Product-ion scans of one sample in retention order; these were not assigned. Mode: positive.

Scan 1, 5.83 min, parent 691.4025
peak_mz <- c(199.1066, 211.1428, 227.1009, 308.1948, 342.1802, 344.1816, 455.2649, 472.2885, 583.3225, 584.3259)
h <- c(475, 318, 633, 311, 512, 935, 537, 350, 999, 369)

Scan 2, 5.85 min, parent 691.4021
peak_mz <- c(199.1066, 211.1438, 217.1320, 227.1018, 229.1542, 245.1214, 342.1830, 344.1814, 455.2668, 583.3237)
h <- c(502, 355, 316, 766, 432, 526, 492, 908, 760, 999)

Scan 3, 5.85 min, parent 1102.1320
peak_mz <- c(227.1021, 344.1818, 345.1848, 472.2417, 583.3228, 584.3265, 926.4940, 927.5036, 990.5470, 991.0486)
h <- c(215, 999, 211, 101, 269, 86, 341, 223, 107, 85)

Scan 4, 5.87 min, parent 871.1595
peak_mz <- c(199.1080, 227.1039, 229.1174, 342.1808, 344.1826, 453.2471, 455.2649, 583.3267, 584.3273, 653.3649)
h <- c(205, 397, 237, 212, 999, 248, 207, 505, 264, 238)

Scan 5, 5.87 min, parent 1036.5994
peak_mz <- c(227.1034, 342.1808, 344.1820, 345.1850, 455.2694, 472.2389, 583.3257, 584.3241, 926.4957, 927.5008)
h <- c(248, 113, 999, 210, 72, 82, 297, 97, 322, 144)

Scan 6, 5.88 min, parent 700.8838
peak_mz <- c(155.0810, 183.1483, 211.1440, 229.1546, 245.1226, 286.1769, 310.2119, 383.2294, 384.2352, 611.3547)
h <- c(374, 370, 309, 999, 241, 194, 207, 632, 178, 173)

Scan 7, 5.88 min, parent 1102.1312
peak_mz <- c(227.1023, 337.2241, 344.1819, 365.2199, 583.3260, 594.3235, 926.4948, 1083.5480, 1084.5541, 1085.5531)
h <- c(122, 126, 603, 354, 154, 316, 180, 999, 643, 232)

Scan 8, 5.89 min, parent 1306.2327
peak_mz <- c(227.1012, 229.1505, 245.1168, 344.1841, 345.1860, 583.3267, 653.3592, 827.4335, 926.4969, 927.4949)
h <- c(183, 180, 175, 999, 196, 290, 254, 153, 569, 359)

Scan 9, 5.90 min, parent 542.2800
peak_mz <- c(136.0747, 155.0809, 183.1482, 187.1086, 213.0877, 217.1348, 229.1563, 312.1544, 337.2245, 475.2178)
h <- c(999, 593, 666, 457, 757, 676, 618, 517, 844, 495)

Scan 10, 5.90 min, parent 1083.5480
peak_mz <- c(245.1149, 337.2220, 344.1838, 365.2191, 475.2183, 583.3244, 609.3361, 719.3439, 1055.5580, 1083.5502)
h <- c(72, 105, 82, 99, 51, 66, 80, 96, 75, 999)

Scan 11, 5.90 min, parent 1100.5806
peak_mz <- c(337.2243, 344.1797, 365.2179, 583.3232, 609.3403, 719.3396, 926.4934, 1083.5476, 1084.5488, 1085.5555)
h <- c(89, 184, 97, 85, 72, 59, 54, 999, 572, 241)

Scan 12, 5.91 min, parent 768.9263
peak_mz <- c(183.1516, 200.1389, 227.1038, 229.1515, 245.1143, 296.1933, 342.1791, 344.1819, 455.2675, 583.3309)
h <- c(274, 322, 307, 607, 999, 274, 321, 673, 326, 557)

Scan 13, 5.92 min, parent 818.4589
peak_mz <- c(199.1074, 211.1449, 227.1038, 229.1196, 229.1547, 344.1808, 345.1832, 455.2664, 583.3234, 710.4201)
h <- c(268, 276, 466, 153, 247, 999, 170, 193, 364, 264)

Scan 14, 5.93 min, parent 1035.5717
peak_mz <- c(245.1148, 344.1803, 583.3274, 584.3219, 638.3550, 827.4345, 828.4379, 848.4517, 1032.6075, 1033.6326)
h <- c(999, 229, 517, 247, 228, 382, 180, 138, 217, 121)

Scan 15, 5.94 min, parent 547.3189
peak_mz <- c(120.0787, 140.1395, 217.1337, 239.2117, 245.1143, 267.2047, 342.1812, 427.2751, 455.2651, 456.2744)
h <- c(198, 364, 158, 348, 999, 217, 443, 190, 257, 93)

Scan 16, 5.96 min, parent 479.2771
peak_mz <- c(140.1414, 155.0802, 204.1376, 217.1313, 229.1535, 245.1274, 303.2058, 304.2091, 331.2009, 399.2007)
h <- c(483, 111, 414, 503, 528, 276, 999, 171, 506, 124)

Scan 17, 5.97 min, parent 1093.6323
peak_mz <- c(342.1838, 344.1805, 455.2596, 583.3215, 584.3249, 827.4255, 828.4304, 849.5231, 850.5286, 1093.6238)
h <- c(159, 300, 203, 741, 257, 999, 432, 280, 152, 399)

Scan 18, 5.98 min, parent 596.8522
peak_mz <- c(199.1073, 227.1022, 229.1189, 239.2106, 267.2057, 342.1798, 344.1819, 427.2693, 455.2638, 583.3245)
h <- c(838, 764, 343, 663, 386, 999, 992, 398, 832, 760)

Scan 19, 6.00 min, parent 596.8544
peak_mz <- c(140.1416, 199.1067, 227.1030, 229.1161, 239.2097, 245.1258, 342.1800, 344.1837, 455.2660, 583.3295)
h <- c(435, 581, 656, 444, 600, 422, 999, 806, 599, 538)

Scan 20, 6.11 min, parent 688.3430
peak_mz <- c(183.1495, 211.1440, 250.0606, 268.0697, 326.2079, 335.1501, 336.1544, 363.1447, 364.1460, 460.1997)
h <- c(677, 723, 116, 243, 166, 999, 220, 703, 162, 182)

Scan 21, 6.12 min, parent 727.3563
peak_mz <- c(183.1496, 211.1428, 229.1546, 312.1381, 326.2110, 374.1625, 375.1637, 402.1547, 437.1963, 438.2015)
h <- c(248, 387, 102, 83, 211, 999, 195, 408, 282, 83)

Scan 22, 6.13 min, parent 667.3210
peak_mz <- c(264.1130, 265.1154, 292.1128, 437.1920, 438.1988, 540.0094, 558.0074, 622.0256, 623.0359, 624.0207)
h <- c(93, 31, 72, 122, 30, 73, 37, 999, 111, 36)

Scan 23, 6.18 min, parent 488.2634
peak_mz <- c(106.0349, 107.0843, 111.0428, 119.0843, 135.0796, 171.1151, 235.0190, 291.1498, 359.0832, 445.2851)
h <- c(87, 414, 94, 999, 493, 91, 86, 90, 91, 97)

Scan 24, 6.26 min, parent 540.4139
peak_mz <- c(116.0726, 229.0077, 229.1256, 281.2938, 282.2787, 283.2804, 284.2833, 286.9963, 361.1141, 393.1233)
h <- c(71, 39, 37, 145, 999, 258, 82, 36, 36, 37)

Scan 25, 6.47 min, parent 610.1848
peak_mz <- c(221.0855, 239.0995, 266.9971, 281.0516, 285.0107, 299.0560, 355.0688, 356.0699, 357.0668, 400.9832)
h <- c(298, 295, 172, 241, 324, 344, 999, 352, 382, 205)

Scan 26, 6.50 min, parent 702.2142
peak_mz <- c(223.0639, 267.0010, 285.0084, 299.0635, 341.0169, 355.0691, 356.0708, 359.0285, 371.1014, 429.0889)
h <- c(389, 175, 175, 360, 217, 999, 366, 246, 310, 204)

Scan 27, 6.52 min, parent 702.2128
peak_mz <- c(223.0636, 267.0011, 281.0508, 285.0105, 299.0627, 341.0209, 355.0703, 356.0721, 359.0297, 371.1024)
h <- c(519, 191, 222, 241, 476, 210, 999, 325, 378, 223)

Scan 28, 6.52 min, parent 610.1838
peak_mz <- c(149.0422, 221.0876, 239.0967, 266.9976, 281.0504, 285.0097, 299.0614, 355.0710, 356.0693, 400.9933)
h <- c(172, 223, 269, 275, 303, 381, 335, 999, 377, 120)

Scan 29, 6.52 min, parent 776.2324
peak_mz <- c(223.0623, 281.0501, 299.0617, 341.0188, 355.0704, 356.0710, 357.0661, 359.0280, 371.1007, 429.0881)
h <- c(209, 254, 398, 199, 999, 318, 174, 290, 292, 192)

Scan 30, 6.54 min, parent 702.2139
peak_mz <- c(223.0632, 225.0421, 281.0508, 285.0103, 299.0616, 341.0195, 355.0701, 356.0720, 359.0292, 371.0995)
h <- c(447, 217, 266, 260, 439, 227, 999, 282, 352, 233)

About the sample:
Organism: Staphylococcus aureus
MS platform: impact
Time: 5.25 h
Method: positive polarity, MS2
Medium: CA-MHB
Strain: D712
Project: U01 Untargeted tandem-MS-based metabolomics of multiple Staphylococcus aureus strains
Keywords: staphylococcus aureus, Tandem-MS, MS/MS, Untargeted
